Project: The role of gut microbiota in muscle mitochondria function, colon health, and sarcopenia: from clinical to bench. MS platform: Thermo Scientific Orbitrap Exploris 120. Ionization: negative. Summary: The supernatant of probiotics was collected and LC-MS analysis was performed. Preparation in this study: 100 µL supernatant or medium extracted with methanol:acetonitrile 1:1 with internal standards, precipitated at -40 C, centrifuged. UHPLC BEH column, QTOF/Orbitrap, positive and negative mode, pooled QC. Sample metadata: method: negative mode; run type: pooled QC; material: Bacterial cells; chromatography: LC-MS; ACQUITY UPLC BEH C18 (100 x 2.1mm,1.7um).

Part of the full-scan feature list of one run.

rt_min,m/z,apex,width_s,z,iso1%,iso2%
2.55,231.1,2.1e7,3,1,12,-
2.55,119.0,2.1e7,7,1,5,-
2.55,411.2,5.5e6,3,1,19,-
2.55,177.0,3.7e6,7,-,-,-
2.56,441.2,7.7e6,3,1,21,4
2.57,312.2,5.4e6,3,1,14,-
2.57,190.1,3.1e6,9,-,-,-
2.59,241.1,8.9e6,3,1,13,6
2.59,298.1,4.3e6,4,-,-,-
2.59,286.2,3.3e6,5,1,15,-
2.60,164.1,3.2e7,3,-,-,-
2.60,625.3,3.2e6,5,1,38,-
2.60,310.1,2.8e6,5,-,-,-
2.61,215.0,1.6e7,6,1,6,-
2.61,213.1,1.3e7,4,1,8,-
2.61,391.2,9.2e6,3,1,19,-
2.61,393.2,6.1e6,5,1,13,-
2.61,269.1,5.5e6,9,1,19,-
2.61,71.0,4.8e6,10,-,-,-
2.61,431.2,4.1e6,3,1,16,-
2.62,344.1,8.9e7,3,1,16,3
2.62,179.1,5.2e7,5,1,6,-
2.62,249.1,2.1e7,3,1,11,-
2.62,302.2,1.3e7,3,1,12,9
2.62,251.1,6.3e6,3,-,-,-
2.62,161.0,6.2e6,6,1,7,-
2.62,427.2,4.9e6,3,1,18,-
2.62,113.0,4.4e6,9,-,-,-
2.62,429.2,4.0e6,3,-,-,-
2.62,377.2,3.3e6,6,1,20,-
2.62,143.0,2.8e6,6,-,-,-
2.62,275.1,2.7e6,3,1,15,-
2.63,164.1,5.3e8,3,1,10,-
2.63,147.0,4.2e7,3,1,10,3
2.64,163.1,9.7e6,4,-,-,-
2.65,201.1,7.6e7,3,1,9,-
2.65,381.2,1.8e7,3,1,18,-
2.65,342.2,1.3e7,4,1,33,-
2.65,291.1,1.1e7,3,-,-,-
2.65,475.0,7.6e6,3,1,21,23
2.65,366.1,4.5e6,8,-,-,-
2.65,330.1,4.1e6,5,-,-,-
2.66,217.1,2.0e8,5,1,10,-
2.66,203.1,1.5e8,3,1,12,-
2.66,187.1,1.1e8,5,1,10,-
2.66,494.3,6.1e7,3,1,22,5
2.66,367.2,2.7e7,5,1,15,-
2.66,173.1,1.5e7,3,-,-,-
2.66,383.1,1.2e7,3,1,20,-
2.66,397.2,1.1e7,5,1,21,-
2.66,282.1,9.8e6,3,-,-,-
2.66,407.2,4.7e6,3,1,25,-
2.66,295.1,2.8e6,2,-,-,-
2.67,310.2,1.5e7,3,1,11,-
2.67,281.1,1.2e7,3,-,-,-
2.68,130.1,4.7e8,4,1,6,-
2.68,221.1,1.9e7,3,1,12,-
2.70,560.3,2.5e7,3,1,28,6
2.70,332.2,2.3e7,3,1,16,4
2.70,298.1,1.5e7,5,1,13,-
2.70,292.1,8.1e6,3,1,14,-
2.70,75.0,6.7e6,3,-,-,-
2.70,516.3,6.6e6,3,1,22,7
2.70,401.2,4.2e6,3,-,-,-
2.70,357.2,4.1e6,7,-,-,-
2.70,259.1,3.3e6,3,-,-,-
2.70,435.2,3.3e6,5,-,-,-
2.70,272.2,3.0e6,8,-,-,-
2.70,116.1,2.6e6,3,-,-,-
2.71,176.1,4.9e6,3,-,-,-
2.71,258.1,3.7e6,3,-,-,-
2.72,225.1,2.6e7,3,-,-,-
2.72,219.1,1.5e7,3,1,9,-
2.73,119.0,3.3e7,6,1,4,1
2.73,443.0,7.4e6,3,1,20,17
2.73,687.4,4.7e6,5,1,42,9
2.74,247.1,3.3e6,3,-,-,-
2.75,328.1,8.9e6,5,-,-,-
2.75,160.1,5.9e6,4,-,-,-
2.77,227.1,2.6e7,3,1,11,-
2.78,130.1,2.6e8,3,1,7,-
2.78,217.1,1.2e8,3,-,-,-
2.78,218.1,5.3e7,3,-,-,-
2.78,395.2,2.0e7,3,1,20,17
2.78,310.2,9.3e6,3,1,11,-
2.78,173.1,8.9e6,3,-,-,-
2.78,298.1,6.7e6,3,-,-,-
2.78,302.2,6.3e6,3,1,14,4
2.78,201.1,6.3e6,3,1,10,-
2.78,436.2,4.9e6,2,1,34,29
2.78,435.2,4.0e6,3,-,-,-
2.78,193.0,3.6e6,12,1,6,-
2.78,332.2,3.6e6,3,-,-,-
2.78,389.2,2.8e6,3,-,-,-
2.78,88.0,2.7e6,3,-,-,-
2.81,528.3,1.8e7,5,1,32,6
2.82,211.1,1.2e7,3,1,11,-
2.83,146.0,8.8e6,4,-,-,-
2.85,650.4,2.8e7,3,1,34,7
2.85,657.3,5.6e6,3,1,37,-
2.86,328.2,6.8e7,3,1,15,2
2.86,187.1,5.9e7,3,1,10,-
2.86,284.1,1.2e7,3,1,11,-
2.86,231.1,1.0e7,3,1,9,-
2.86,235.1,8.7e6,3,1,9,-
2.86,305.0,8.6e6,3,1,9,-
2.86,613.3,3.1e6,3,1,30,-
2.86,237.1,3.1e6,3,1,9,-
2.86,803.4,2.9e6,4,1,40,14
2.86,251.1,2.8e6,3,1,13,-
2.86,634.2,2.7e6,3,-,-,-
2.87,148.0,3.6e7,3,-,-,-
2.87,200.1,3.3e6,4,-,-,-
2.88,457.2,1.1e7,3,1,24,-
2.89,425.2,5.9e6,5,1,21,-
2.89,411.1,3.7e6,3,1,16,-
2.91,259.1,3.9e6,3,1,22,-
2.91,211.1,2.8e6,5,-,-,-
2.93,173.1,3.1e7,4,1,7,-
2.93,353.2,1.4e7,3,1,15,-
2.93,267.1,9.4e6,3,1,15,-
2.93,329.2,4.4e6,5,-,-,-
2.93,170.0,4.2e6,10,-,-,-
2.93,176.1,4.1e6,3,-,-,-
2.93,440.3,3.4e6,5,-,-,-
2.94,318.2,3.2e7,3,1,14,4
2.94,288.2,2.7e7,4,1,13,-
2.94,393.2,2.2e7,3,1,15,7
2.94,213.1,2.2e7,3,1,11,-
2.94,367.1,1.7e7,4,1,15,-
2.94,215.0,8.7e6,4,1,9,-
2.94,468.3,6.6e6,3,1,24,11
2.94,346.1,4.9e6,3,-,-,-
2.94,366.1,3.8e6,4,-,-,-
2.94,273.1,2.7e6,3,-,-,-
2.95,203.1,1.8e8,3,1,8,-
2.95,258.1,1.6e8,3,1,12,1
2.95,71.0,1.6e7,10,1,4,-
2.95,119.0,1.2e7,10,-,-,-
2.95,383.2,1.1e7,3,1,16,-
2.95,161.0,8.9e6,7,-,-,-
2.95,143.0,6.5e6,10,-,-,-
2.95,484.3,5.3e6,4,1,21,-
2.95,269.1,5.2e6,8,-,-,-
2.95,157.0,4.5e6,3,-,-,-
2.95,438.2,4.4e6,3,1,19,-
2.95,291.1,3.5e6,3,1,20,-
2.95,419.2,3.5e6,3,-,-,-
2.95,149.0,3.3e6,6,-,-,-
2.95,378.2,3.1e6,3,-,-,-
2.95,239.1,3.0e6,11,-,-,-
2.96,101.0,1.5e7,10,-,-,-
2.96,113.0,1.4e7,10,-,-,-
2.96,443.2,1.2e7,3,-,-,-
2.96,261.1,6.8e6,3,-,-,-
2.96,629.3,6.0e6,3,1,38,-
2.96,355.2,5.0e6,3,-,-,-
2.96,424.2,2.8e6,3,-,-,-
2.97,225.1,2.8e7,3,-,-,-
2.97,124.0,2.6e7,3,1,3,6
2.97,160.1,2.0e7,3,-,-,-
2.97,429.2,5.1e6,3,1,23,-
2.98,199.1,1.8e8,2,-,-,-
2.98,405.2,5.8e6,4,1,20,-
2.98,205.1,4.0e6,4,-,-,-
2.99,369.2,3.9e6,3,-,-,-
3.00,244.1,1.8e8,5,1,11,-
3.00,379.1,8.8e7,3,1,16,-
3.00,399.2,6.4e7,2,1,19,3
3.00,200.1,4.5e7,3,1,8,-
3.00,364.2,4.4e7,3,1,18,-
3.00,274.1,1.3e7,3,1,15,16
3.00,155.1,1.1e7,3,1,8,-
3.00,221.1,1.1e7,3,-,-,-
3.00,444.2,8.9e6,3,1,24,-
3.00,363.2,7.4e6,7,-,-,-
3.00,226.1,4.9e6,5,-,-,-
3.00,87.0,4.8e6,10,-,-,-
3.00,177.0,4.6e6,9,-,-,-
3.00,518.2,3.9e6,3,1,37,-
3.00,345.2,3.2e6,3,-,-,-
3.00,474.2,2.7e6,2,-,-,-
3.02,296.1,4.4e7,3,1,13,-
3.02,356.2,2.4e7,3,1,17,-
3.02,314.1,7.8e6,4,1,17,-
3.03,116.1,1.2e8,3,1,5,-
3.03,105.0,2.0e7,3,-,-,-
3.04,179.1,5.3e7,9,-,-,-
3.04,360.1,5.1e7,3,1,17,-
3.04,180.1,4.7e7,3,1,11,-
3.04,267.1,4.2e7,4,1,11,-
3.04,304.2,2.1e7,4,1,12,-
3.04,326.1,6.4e6,3,1,14,-
3.04,385.2,6.3e6,3,1,22,-
3.04,349.2,4.2e6,5,-,-,-
3.04,696.4,4.0e6,4,1,41,-
3.04,615.3,3.7e6,5,1,31,-
3.04,704.3,3.1e6,4,1,41,-
3.04,551.3,2.9e6,3,1,26,-
3.05,367.1,1.0e7,3,1,12,-
3.05,146.0,5.2e6,3,1,7,-
3.05,217.1,4.3e6,5,-,-,-
3.06,128.0,4.7e8,3,1,5,-
3.06,308.1,3.0e8,3,1,13,2
3.06,161.0,8.7e6,4,-,-,-
3.06,347.1,2.8e6,2,-,-,-
3.07,226.0,4.8e6,3,-,-,-
3.08,157.0,5.3e7,3,-,-,-
3.08,252.1,6.1e6,4,-,-,-
3.08,214.0,2.9e6,3,-,-,-
3.09,173.1,4.2e6,3,-,-,-
3.09,229.1,2.7e6,4,-,-,-
3.12,157.0,7.9e7,3,1,4,7
3.12,114.1,1.6e7,3,1,5,-
3.12,352.9,1.3e7,4,1,9,21
3.12,450.9,1.1e7,4,1,11,29
3.12,212.0,8.2e6,3,-,-,-
3.12,548.9,5.9e6,4,1,13,-
3.12,255.0,4.7e6,5,1,7,-
3.12,646.9,3.8e6,4,1,19,-
3.15,156.1,3.6e6,3,-,-,-
3.16,253.1,8.5e6,3,1,20,-
3.16,199.1,3.4e6,3,-,-,-
3.17,119.0,1.6e7,3,1,5,2
3.17,189.1,5.1e6,3,-,-,-
3.17,345.2,3.4e6,4,1,15,-
3.18,185.1,5.0e6,3,1,9,22
3.18,241.1,3.0e6,3,-,-,-
3.19,179.1,1.9e7,6,-,-,-
3.19,506.2,9.7e6,3,1,27,-
3.19,135.0,5.4e6,3,1,4,-
3.19,149.0,5.4e6,3,1,5,-
3.19,343.2,2.8e6,3,-,-,-
3.19,292.1,2.8e6,6,1,14,-
3.19,258.1,2.8e6,3,1,11,-
3.20,672.3,1.2e7,3,1,38,8
3.20,301.2,5.4e6,3,1,12,18
3.20,560.8,4.6e6,3,1,22,-
3.20,561.3,2.8e6,3,-,-,-
3.22,219.1,1.7e7,3,1,8,-
3.22,159.1,1.1e7,3,1,6,-
3.22,749.4,5.4e6,5,1,42,12
3.22,523.3,4.7e6,4,1,24,-
3.22,379.2,2.9e6,4,1,12,8
3.22,252.1,2.8e6,5,-,-,-
3.22,300.1,2.8e6,3,-,-,-
3.24,189.1,2.2e7,3,1,8,-
3.24,493.2,3.5e6,2,1,17,-
3.24,173.1,3.3e6,3,1,6,-
3.25,260.1,8.8e6,3,1,11,-
3.25,304.0,4.7e6,3,1,10,-
3.25,442.2,4.5e6,4,1,19,-
3.25,275.1,2.6e6,3,-,-,-
3.26,215.1,3.5e7,3,1,10,1
3.26,344.0,6.4e6,3,-,-,-
3.26,553.2,5.9e6,3,1,30,7
3.26,431.1,4.4e6,3,1,20,3
3.27,257.1,1.9e7,4,-,-,-
3.27,756.4,1.6e7,3,1,40,10
3.27,315.1,9.4e6,5,1,14,-
3.27,489.2,8.4e6,3,1,24,5
3.27,287.1,6.2e6,3,1,14,-
3.28,470.2,3.9e6,4,1,20,-
3.28,341.0,3.0e6,3,-,-,-
3.32,256.1,1.3e7,3,-,-,-
3.32,258.1,6.4e6,3,1,12,-
3.32,265.1,5.8e6,3,1,9,-
3.32,344.2,5.4e6,3,-,-,-
3.32,185.1,4.8e6,5,-,-,-
3.32,396.2,3.7e6,3,1,11,6
3.32,395.2,3.6e6,3,-,-,-
3.32,415.2,3.6e6,3,1,21,-
3.34,244.1,4.9e6,4,1,11,-
3.34,200.1,4.6e6,5,-,-,-
3.34,229.1,3.4e6,3,-,-,-
3.35,205.1,1.1e7,3,1,8,8
3.35,149.0,7.0e6,3,1,6,-
3.35,165.0,5.5e6,4,1,5,-
3.35,358.2,5.2e6,3,1,16,-
3.35,271.1,3.5e6,3,-,-,-
3.35,314.1,3.4e6,5,-,-,-
3.35,286.2,2.8e6,5,-,-,-
3.35,273.1,2.7e6,3,-,-,-
3.36,473.2,8.9e6,4,1,24,5
3.36,172.0,3.0e6,3,1,8,7
3.37,728.3,5.3e6,3,1,45,14
3.37,643.3,3.0e6,3,1,34,-
3.38,145.1,5.8e6,4,-,-,-
3.38,242.1,3.9e6,3,-,-,-
3.38,819.4,3.7e6,3,1,46,-
3.38,657.3,2.9e6,3,1,34,-
3.38,370.2,2.8e6,3,1,11,-
3.39,179.1,1.1e8,3,1,7,-
3.39,409.2,7.9e6,3,1,14,-
3.39,161.0,5.5e6,3,-,-,-
3.39,290.1,4.4e6,5,-,-,-
3.39,175.1,4.3e6,3,-,-,-
3.41,261.1,1.2e7,3,-,-,-
3.41,343.1,3.6e6,3,-,-,-
3.41,425.1,3.1e6,2,-,-,-
3.41,386.7,2.7e6,3,-,-,-
3.43,170.0,6.2e7,4,1,5,-
3.43,88.0,4.1e7,4,-,-,-
3.43,416.1,3.4e7,3,1,15,-
3.43,334.0,2.9e7,3,1,10,-
3.43,498.1,2.8e7,3,1,14,-
3.43,580.1,2.3e7,3,1,16,-
3.43,662.1,1.8e7,3,1,20,-
3.43,744.1,1.3e7,3,1,22,-
3.43,252.0,1.1e7,3,1,7,-
3.43,199.1,1.1e7,3,-,-,-
3.43,445.1,7.5e6,3,-,-,-
3.43,527.1,7.0e6,3,-,-,-
3.43,609.1,5.9e6,3,-,-,-
3.43,826.1,4.9e6,3,1,26,-
3.43,691.1,4.8e6,3,-,-,-
3.43,363.1,4.8e6,3,-,-,-
3.43,773.1,3.6e6,3,-,-,-
3.43,768.0,2.8e6,3,1,34,-
3.44,551.0,8.1e7,3,1,16,4
3.44,633.0,5.0e7,3,1,17,5
3.44,715.0,2.9e7,3,1,21,7
3.44,797.0,1.0e7,3,1,29,6
3.44,879.0,5.8e6,3,1,32,-
3.44,903.0,5.6e6,3,1,23,-
3.44,124.0,4.7e6,7,-,-,-
3.44,850.0,3.9e6,3,1,17,-
3.44,961.1,3.6e6,3,1,33,-
3.44,686.0,3.1e6,3,1,19,-
3.44,908.1,3.1e6,3,1,23,-
3.44,1067.0,3.1e6,3,1,26,-
3.44,985.0,3.0e6,3,1,40,-
3.44,932.0,2.7e6,3,1,26,-
3.45,141.0,3.3e8,7,1,5,1
3.45,387.0,1.6e8,4,1,11,2
3.45,305.0,1.5e8,5,1,9,2
3.45,469.0,1.1e8,3,1,13,3
3.45,223.0,4.9e7,5,1,7,-
3.45,657.0,7.1e6,4,1,17,-
3.45,739.0,6.1e6,3,1,21,-
3.45,821.0,5.4e6,4,1,22,-
3.45,575.0,5.2e6,5,1,13,-
3.45,509.0,3.8e6,7,1,13,-
3.45,427.0,3.5e6,7,1,16,-
3.45,493.0,3.1e6,5,-,-,-
3.45,345.0,3.1e6,7,-,-,-
3.46,446.1,1.6e7,4,1,14,-
3.46,364.1,1.3e7,4,1,12,-
3.46,528.1,1.2e7,4,1,16,-
3.46,282.1,8.7e6,4,1,7,-
3.46,610.1,8.1e6,4,1,18,-
3.46,692.1,6.5e6,3,1,17,-
3.46,229.1,3.8e6,3,-,-,-
3.46,774.1,3.8e6,3,1,22,-
3.48,200.1,4.8e7,5,1,7,-
3.49,118.1,2.6e7,5,1,4,-
3.49,216.1,4.3e6,3,-,-,-
3.51,191.1,3.4e6,3,-,-,-
3.53,165.0,2.5e7,3,1,6,-
3.53,258.2,1.5e7,4,-,-,-
3.53,173.1,4.0e6,2,1,6,-
3.54,290.1,3.6e7,4,1,13,3
3.54,225.1,9.6e6,3,-,-,-
3.54,502.8,7.4e6,3,1,21,-
3.54,666.4,4.5e6,3,1,37,9
3.54,241.1,4.3e6,3,1,27,-
3.54,583.3,4.1e6,3,1,28,-
3.54,393.2,3.0e6,3,1,14,-
3.55,503.3,4.3e6,3,-,-,-
3.55,330.2,3.8e6,3,1,18,-
3.55,232.1,3.6e6,3,1,11,-
3.55,202.1,2.7e6,3,-,-,-
3.56,259.1,1.0e8,3,1,12,-
3.56,559.3,2.7e6,3,-,-,-
3.58,74.0,1.1e7,4,-,-,-
3.59,317.1,1.6e7,3,1,14,-
3.59,242.1,5.0e6,2,1,10,-
3.59,131.0,3.4e6,3,-,-,-
3.60,245.1,3.2e7,3,1,10,-
3.60,164.0,1.9e7,3,-,-,-
3.60,506.2,4.0e6,3,1,21,5
3.60,277.1,3.5e6,3,1,16,-
3.60,341.1,2.9e6,3,-,-,-
3.60,346.2,2.7e6,5,1,14,-
3.62,175.0,1.8e7,3,-,-,-
3.62,87.0,1.3e7,3,-,-,-
3.62,145.0,4.1e6,3,1,6,-
3.63,376.2,3.9e6,4,1,10,-
3.64,612.3,6.3e6,3,1,32,6
3.64,751.4,3.6e6,3,1,41,-
3.64,753.4,2.8e6,4,1,41,-
3.65,161.0,1.4e7,3,1,7,-
3.66,453.2,3.1e7,3,1,23,3
3.66,195.1,3.1e7,4,1,7,2
3.67,187.0,6.3e6,3,-,-,-
3.67,316.2,4.2e6,3,-,-,-
3.67,677.3,3.9e6,3,1,31,8
3.67,262.1,2.7e6,3,-,-,-
3.67,258.2,2.6e6,3,-,-,-
3.67,265.1,2.6e6,4,1,12,-
